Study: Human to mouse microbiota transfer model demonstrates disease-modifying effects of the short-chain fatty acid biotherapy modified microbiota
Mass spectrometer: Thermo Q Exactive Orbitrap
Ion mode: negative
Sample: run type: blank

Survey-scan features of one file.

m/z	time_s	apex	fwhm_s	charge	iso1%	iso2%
212.8344	763	4.9e4	5	-	-	-
163.9633	764	1.0e5	41	-	-	-
939.6953	764	8.6e4	9	-	-	-
610.8214	764	8.4e4	24	-	-	-
683.8144	764	6.5e4	16	-	-	-
204.0518	764	5.0e4	13	-	-	-
809.7864	764	4.5e4	10	-	-	-
451.8765	764	3.7e4	8	-	-	-
187.0609	764	3.3e4	8	-	-	-
674.7818	765	8.7e4	9	-	-	-
557.8407	765	7.7e4	50	-	-	-
504.8579	765	6.0e4	48	-	-	-
490.3050	765	5.0e4	16	-	-	-
894.6939	765	1.0e5	13	-	-	-
126.9047	765	7.6e4	66	-	-	-
337.3900	765	6.4e4	9	-	-	-
686.7758	765	6.2e4	7	-	-	-
787.3961	765	5.3e4	8	-	-	-
223.7978	765	5.2e4	9	-	-	-
87.0449	765	4.4e4	21	-	-	-
288.1558	765	3.8e4	13	-	-	-
230.9357	766	1.4e5	88	-	-	-
813.7270	766	1.1e5	16	-	-	-
833.7302	766	8.5e4	17	-	-	-
694.7573	766	8.5e4	12	-	-	-
705.7940	766	6.8e4	12	-	-	-
727.7621	767	1.0e5	11	-	-	-
496.3351	767	6.2e4	86	-	-	-
188.9064	767	5.6e4	10	-	-	-
165.0401	767	4.2e4	10	-	-	-
205.1596	767	4.1e4	9	-	-	-
286.9221	768	1.1e5	56	-	-	-
181.9588	768	9.8e4	12	-	-	-
817.3918	768	6.2e4	10	-	-	-
822.7184	768	6.0e4	7	-	-	-
122.9582	768	5.6e4	7	-	-	-
597.3865	768	4.0e4	7	-	-	-
855.7186	769	9.1e4	33	-	-	-
235.1209	769	5.9e4	60	-	-	-
508.8356	769	5.5e4	27	-	-	-
